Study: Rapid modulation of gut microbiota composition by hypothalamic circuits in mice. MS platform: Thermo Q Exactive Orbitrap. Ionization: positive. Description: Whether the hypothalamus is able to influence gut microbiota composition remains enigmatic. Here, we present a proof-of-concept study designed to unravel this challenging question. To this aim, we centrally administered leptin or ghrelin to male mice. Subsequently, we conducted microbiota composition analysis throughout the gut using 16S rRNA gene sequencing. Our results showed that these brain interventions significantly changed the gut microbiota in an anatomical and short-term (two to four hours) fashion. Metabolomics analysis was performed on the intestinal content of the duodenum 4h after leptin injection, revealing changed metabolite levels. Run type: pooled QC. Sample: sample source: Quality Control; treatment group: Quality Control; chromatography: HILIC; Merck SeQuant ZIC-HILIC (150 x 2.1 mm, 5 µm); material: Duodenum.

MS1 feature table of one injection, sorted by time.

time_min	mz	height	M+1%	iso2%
12.08	82.048	8.8e5	-	-
12.08	79.990	8.1e5	-	-
12.08	276.996	3.3e5	-	-
12.08	203.103	1.9e5	-	-
12.08	83.041	1.8e5	-	-
12.08	92.046	1.1e5	-	-
12.08	63.048	1.1e5	-	-
12.08	168.087	8.6e4	-	-
12.08	114.034	8.3e4	-	-
12.08	81.025	6.3e4	-	-
12.08	133.080	3.4e4	-	-
12.08	476.306	3.2e4	-	-
12.08	170.117	3.0e4	-	-
12.14	123.055	9.5e5	7	-
12.14	61.040	3.9e5	-	-
12.14	178.009	3.8e5	-	-
12.14	183.019	2.8e5	-	-
12.14	173.021	1.8e5	-	-
12.14	216.985	1.7e5	-	-
12.14	102.066	5.9e4	-	-
12.14	80.033	2.8e4	-	-
12.14	147.984	2.5e4	-	-
12.19	130.159	8.5e5	-	-
12.19	72.081	8.3e5	6	-
12.19	122.096	6.3e5	8	-
12.19	75.057	4.5e5	-	-
12.19	76.076	2.8e5	-	-
12.19	114.062	2.5e5	-	-
12.19	60.045	2.4e5	-	-
12.19	150.076	1.7e5	-	-
12.19	78.046	1.4e5	-	-
12.19	244.129	1.1e5	-	-
12.19	245.996	1.0e5	-	-
12.19	131.119	9.2e4	-	-
12.19	148.043	7.8e4	-	-
12.19	166.080	7.5e4	-	-
12.19	117.068	7.4e4	-	-
12.19	251.006	7.0e4	-	-
12.19	157.097	6.5e4	-	-
12.19	160.133	6.2e4	-	-
12.19	272.988	5.8e4	-	-
12.19	267.978	5.7e4	-	-
12.19	262.986	5.6e4	-	-
12.19	143.118	5.0e4	-	-
12.19	165.102	5.0e4	-	-
12.19	267.996	4.4e4	-	-
12.19	123.092	4.2e4	-	-
12.19	142.061	4.0e4	-	-
12.19	118.082	3.7e4	-	-
12.19	116.082	3.5e4	-	-
12.19	638.570	3.4e4	-	-
12.19	216.196	3.3e4	-	-
12.19	146.096	2.9e4	-	-
12.19	390.300	2.8e4	-	-
12.24	138.091	8.5e5	-	-
12.24	111.044	8.3e5	-	-
12.24	226.951	3.3e5	-	-
12.24	61.029	2.6e5	-	-
12.24	164.092	2.3e5	-	-
12.24	114.062	2.2e5	-	-
12.24	89.071	1.7e5	-	-
12.24	147.115	1.5e5	-	-
12.24	73.076	1.4e5	-	-
12.24	114.128	1.3e5	-	-
12.24	128.082	1.3e5	-	-
12.24	98.060	1.2e5	-	-
12.24	131.120	1.2e5	-	-
12.24	114.072	1.1e5	-	-
12.24	103.087	1.1e5	-	-
12.24	75.055	1.0e5	-	-
12.24	114.100	8.2e4	-	-
12.24	97.076	8.2e4	-	-
12.24	155.081	7.7e4	-	-
12.24	152.022	7.3e4	-	-
12.24	153.066	6.5e4	-	-
12.24	81.034	6.5e4	-	-
12.24	109.076	6.2e4	-	-
12.24	256.175	5.8e4	-	-
12.24	135.092	5.8e4	-	-
12.24	190.107	5.8e4	-	-
12.24	105.070	5.6e4	-	-
12.24	199.108	5.3e4	-	-
12.24	205.001	5.1e4	-	-
12.24	149.074	4.7e4	-	-
12.24	154.086	4.6e4	-	-
12.24	83.050	4.4e4	-	-
12.24	167.081	4.4e4	-	-
12.24	83.069	4.3e4	-	-
12.24	140.070	4.3e4	-	-
12.24	128.143	4.2e4	-	-
12.24	610.539	4.2e4	-	-
12.24	118.066	4.1e4	-	-
12.24	145.108	4.1e4	-	-
12.24	200.103	4.1e4	-	-
12.24	196.097	4.0e4	-	-
12.24	127.050	3.8e4	-	-
12.24	210.112	3.7e4	-	-
12.24	188.139	3.7e4	-	-
12.24	116.066	3.5e4	-	-
12.24	64.018	3.4e4	-	-
12.24	126.128	3.2e4	-	-
12.24	181.097	3.2e4	-	-
12.30	361.183	1.2e6	-	-
12.30	130.109	1.2e5	-	-
12.30	178.993	7.8e4	-	-
12.30	166.097	4.6e4	-	-
12.30	181.133	4.3e4	-	-
12.30	409.314	4.1e4	-	-
12.30	121.974	3.3e4	-	-
12.30	82.945	2.8e4	-	-
12.30	65.026	2.2e4	-	-
12.35	148.993	1.5e5	-	-
12.35	249.108	1.3e5	-	-
12.35	175.954	1.3e5	-	-
12.35	154.074	5.5e4	-	-
12.35	114.073	5.3e4	-	-
12.35	216.923	5.2e4	-	-
12.35	349.054	5.0e4	-	-
12.35	147.115	5.0e4	-	-
12.35	148.935	3.8e4	-	-
12.35	135.003	3.7e4	-	-
12.35	355.339	3.1e4	-	-
12.40	110.058	7.0e5	-	-
12.46	107.967	5.0e5	-	-
12.46	205.082	9.9e4	-	-
12.46	192.944	4.8e4	-	-
12.51	177.087	5.4e5	-	-
12.51	80.948	9.0e4	-	-
12.51	165.925	2.9e4	-	-
12.57	522.203	2.3e5	-	-
12.57	527.158	1.5e5	-	-
12.57	204.087	9.9e4	-	-
12.57	247.165	6.1e4	-	-
12.57	324.045	5.1e4	-	-
12.57	302.063	4.6e4	-	-
12.57	306.129	3.3e4	-	-
12.57	154.097	2.7e4	-	-
12.57	168.113	2.1e4	-	-
12.62	401.287	1.4e5	-	-
12.62	95.024	3.5e4	-	-
12.68	130.159	7.9e5	-	-
12.68	110.057	5.7e5	-	-
12.68	75.057	2.0e5	-	-
12.68	165.088	5.1e4	-	-
12.68	140.070	4.5e4	-	-
12.68	179.118	3.5e4	-	-
12.68	144.138	3.3e4	-	-
12.68	142.098	2.8e4	-	-
12.68	95.085	2.1e4	-	-
12.73	79.990	7.5e5	-	-
12.73	260.027	6.5e5	-	-
12.73	242.115	4.8e5	-	-
12.73	129.102	3.4e5	-	-
12.73	198.053	3.0e5	-	-
12.73	170.092	2.9e5	-	-
12.73	122.081	2.5e5	-	-
12.73	498.340	2.1e5	-	-
12.73	146.092	1.5e5	-	-
12.73	248.124	1.5e5	-	-
12.73	230.211	3.6e4	-	-
12.73	116.082	2.9e4	-	-
12.78	453.282	3.0e5	-	-
12.78	156.065	3.2e4	-	-
12.78	324.289	3.0e4	-	-
12.84	108.068	5.2e5	-	-
12.84	234.108	2.3e5	-	-
12.84	121.065	1.9e5	-	-
12.84	276.119	1.9e5	-	-
12.84	314.123	1.8e5	-	-
12.84	118.091	2.5e4	-	-
12.84	168.065	2.4e4	-	-
12.84	154.061	2.2e4	-	-
12.89	130.159	8.9e5	-	-
12.89	146.980	7.0e5	-	-
12.89	146.081	6.1e5	-	-
12.89	123.055	5.9e5	-	-
12.89	522.203	3.6e5	-	-
12.89	527.158	2.9e5	-	-
12.89	113.107	2.1e5	-	-
12.89	148.097	2.0e5	-	-
12.89	112.051	1.5e5	-	-
12.89	105.070	6.6e4	-	-
12.89	114.055	5.5e4	-	-
12.89	406.294	4.1e4	-	-
12.89	299.183	2.9e4	-	-
12.89	426.321	2.8e4	-	-
12.89	294.227	2.6e4	-	-
12.89	217.155	2.5e4	-	-
12.89	156.102	2.5e4	-	-
12.89	132.113	2.3e4	-	-
12.94	82.048	8.8e5	-	-
12.94	177.087	3.1e5	-	-
12.94	520.332	2.6e4	-	-
12.94	156.113	2.5e4	-	-
12.94	118.123	2.5e4	-	-
13.00	142.948	6.2e5	-	-
13.00	218.113	6.0e5	-	-
13.00	207.098	4.6e5	-	-
13.00	240.095	3.1e5	-	-
13.00	242.115	2.4e5	-	-
13.00	266.160	2.1e5	-	-
13.00	179.104	1.8e5	-	-
13.00	350.733	1.6e5	-	-
13.00	252.144	1.2e5	-	-
13.00	373.281	1.0e5	-	-
13.00	223.988	5.4e4	-	-
13.00	151.087	5.0e4	-	-
13.00	174.128	3.3e4	-	-
13.00	292.227	2.6e4	-	-
13.05	133.061	6.0e5	-	-
13.05	169.097	3.3e5	9	-
13.05	240.925	1.5e5	-	-
13.05	152.071	1.4e5	-	-
13.05	262.907	1.4e5	-	-
13.05	439.266	6.4e4	-	-
13.05	278.134	5.6e4	-	-
13.05	758.567	3.8e4	-	-
13.05	126.022	3.7e4	-	-
13.11	235.092	7.8e4	-	-
13.11	105.954	2.9e4	-	-
13.16	227.125	4.7e5	8	-
13.16	114.063	2.8e5	-	-
13.16	114.062	2.7e5	-	-
13.16	186.087	3.9e4	-	-
13.16	330.073	3.7e4	-	-
13.16	388.305	3.0e4	-	-
13.16	137.107	2.5e4	-	-
13.16	352.296	2.4e4	-	-
13.21	204.098	1.6e5	-	-
13.21	164.930	1.3e5	-	-
13.21	209.946	8.5e4	-	-
13.21	158.922	8.2e4	-	-
13.21	114.100	7.2e4	-	-
13.21	226.080	6.1e4	-	-
13.21	123.941	5.9e4	-	-
13.21	319.124	5.2e4	-	-
13.21	282.119	5.1e4	-	-
13.21	261.917	5.1e4	-	-
13.21	156.077	5.0e4	-	-
13.21	139.988	4.7e4	-	-
13.21	182.092	3.3e4	-	-
13.21	243.941	2.9e4	-	-
13.21	159.124	2.9e4	-	-
13.21	271.074	2.7e4	-	-
13.26	79.990	7.6e5	-	-
13.26	107.967	4.0e5	-	-
13.26	83.081	2.1e5	-	-
13.26	183.975	1.3e5	-	-
13.26	227.926	1.2e5	-	-
13.26	234.956	7.5e4	-	-
13.26	210.935	6.8e4	-	-
13.26	81.065	4.7e4	-	-
13.26	159.113	4.0e4	-	-
13.26	199.975	3.6e4	-	-
13.26	262.103	2.7e4	-	-
13.26	400.320	2.5e4	-	-
13.32	79.043	1.0e6	-	-
13.32	74.060	8.6e5	-	-
13.32	72.081	5.4e5	5	-
13.32	62.060	4.6e5	-	-
13.32	121.081	2.7e5	-	-
13.32	133.032	1.5e5	-	-
13.32	190.082	1.5e5	-	-
13.32	77.043	1.4e5	-	-
13.32	92.110	1.3e5	-	-
13.32	117.066	1.2e5	-	-
13.32	75.076	1.0e5	-	-
13.32	155.069	9.5e4	-	-
13.32	152.054	9.4e4	-	-
13.32	158.068	8.8e4	-	-
13.32	87.044	4.5e4	-	-
13.32	166.072	3.3e4	-	-
13.32	110.071	3.2e4	-	-
13.32	141.983	2.3e4	-	-
13.32	78.067	2.2e4	-	-
13.32	175.116	2.1e4	-	-
13.37	110.057	4.7e5	-	-
13.37	114.055	6.6e4	-	-
13.42	118.089	5.0e4	-	-
13.42	300.289	4.5e4	-	-
13.42	216.196	2.6e4	-	-
13.48	124.999	9.9e5	-	-
13.48	184.073	9.3e5	-	-
13.48	259.107	8.9e5	-	-
13.48	64.526	8.3e5	-	-
13.48	131.081	1.9e5	-	-
13.48	221.018	1.4e5	-	-
13.48	86.071	1.4e5	-	-
13.48	81.025	5.9e4	-	-
13.48	222.134	4.0e4	-	-
13.48	173.128	3.7e4	-	-
13.48	105.110	3.4e4	-	-
13.53	84.057	6.1e5	7	-
13.53	308.090	2.7e5	-	-
13.53	371.169	2.5e5	-	-
13.53	83.040	1.9e5	-	-
13.53	258.132	1.7e5	-	-
13.53	358.034	1.0e5	-	-
13.53	387.296	7.6e4	-	-
13.53	140.011	4.2e4	-	-
13.53	83.073	3.6e4	-	-
13.53	115.073	3.3e4	-	-
13.58	138.103	2.5e5	-	-
13.58	83.080	2.5e5	-	-
13.58	86.096	2.1e5	-	-
13.58	266.160	2.0e5	-	-
13.58	83.065	1.7e5	-	-
13.58	348.079	1.0e5	-	-
13.58	82.053	7.8e4	-	-
13.58	95.057	6.0e4	-	-
13.58	228.134	2.8e4	-	-
13.64	163.071	2.1e5	-	-
13.69	104.071	1.2e6	-	-
13.69	138.058	2.0e5	-	-
13.69	387.271	1.5e5	-	-
13.69	297.117	1.3e5	-	-
13.69	625.115	1.1e5	-	-
13.69	608.089	1.0e5	-	-
13.69	264.119	3.3e4	-	-
13.75	141.113	9.2e5	-	-
13.75	114.063	2.2e5	-	-
13.75	114.062	2.0e5	-	-
13.75	630.071	9.9e4	-	-
13.75	456.318	5.1e4	-	-
13.75	182.092	4.6e4	-	-
13.75	199.108	3.1e4	-	-
13.80	72.081	4.6e5	-	-
13.80	261.119	2.2e5	-	-
13.80	283.101	1.6e5	-	-
13.80	81.042	1.4e5	-	-
13.80	437.250	1.2e5	-	-
13.80	204.087	8.5e4	-	-
13.80	150.077	7.0e4	-	-
13.80	324.059	6.8e4	-	-
13.80	542.068	6.2e4	-	-
13.80	300.201	5.4e4	-	-
13.80	147.984	3.7e4	-	-
13.80	178.993	3.4e4	-	-
13.80	348.310	3.1e4	-	-
13.80	123.092	2.8e4	-	-
13.80	400.321	2.7e4	-	-
13.80	243.900	2.5e4	-	-
13.80	169.134	2.5e4	-	-
13.85	81.064	6.8e4	-	-
13.85	183.975	6.0e4	-	-
13.85	84.066	5.8e4	-	-
13.85	234.956	5.4e4	-	-
13.85	201.976	3.2e4	-	-
13.85	282.119	3.0e4	-	-
13.85	441.340	2.9e4	-	-
13.85	137.051	2.8e4	-	-
13.85	346.041	2.6e4	-	-
13.85	202.180	2.6e4	-	-
13.85	106.039	2.2e4	-	-
13.85	140.107	2.2e4	-	-
13.91	164.930	7.1e4	-	-
13.96	193.082	5.1e5	-	-
13.96	234.108	2.9e5	-	-
13.96	256.090	1.4e5	-	-
13.96	230.211	2.6e4	-	-
13.96	190.144	2.4e4	-	-
14.01	142.948	3.0e5	-	-
14.01	158.964	1.1e5	-	-
14.01	245.186	8.3e4	-	-
14.01	303.145	8.1e4	-	-
14.01	340.197	5.3e4	-	-
14.01	345.249	3.0e4	-	-
14.01	396.310	2.2e4	-	-
14.07	94.053	4.8e5	-	-
14.07	114.098	1.1e5	-	-
14.07	226.951	3.5e4	-	-
14.07	370.052	3.3e4	-	-
14.07	141.983	3.2e4	-	-
14.07	210.935	2.7e4	-	-
14.12	227.125	5.0e5	10	-
14.12	114.070	2.3e5	-	-
14.12	359.265	1.2e5	-	-
14.12	74.071	9.2e4	-	-
14.12	152.022	4.1e4	-	-
14.12	82.945	3.9e4	-	-
14.12	147.085	2.8e4	-	-
14.17	220.093	1.3e5	-	-
14.17	242.075	5.0e4	-	-
14.17	213.123	3.8e4	-	-
14.17	90.052	3.7e4	-	-
14.17	171.113	2.9e4	-	-
14.17	105.953	2.8e4	-	-
14.17	107.065	2.7e4	-	-
14.17	212.103	2.3e4	-	-
14.23	79.990	6.1e5	-	-
14.23	114.062	2.4e5	-	-
14.23	189.123	1.2e5	-	-
14.23	78.046	4.7e4	-	-
14.23	352.296	4.2e4	-	-
14.23	77.043	3.6e4	-	-
14.23	199.108	3.1e4	-	-
14.23	181.097	2.8e4	-	-
14.23	73.084	2.7e4	-	-
14.23	126.128	2.7e4	-	-
14.28	115.063	4.6e5	-	-
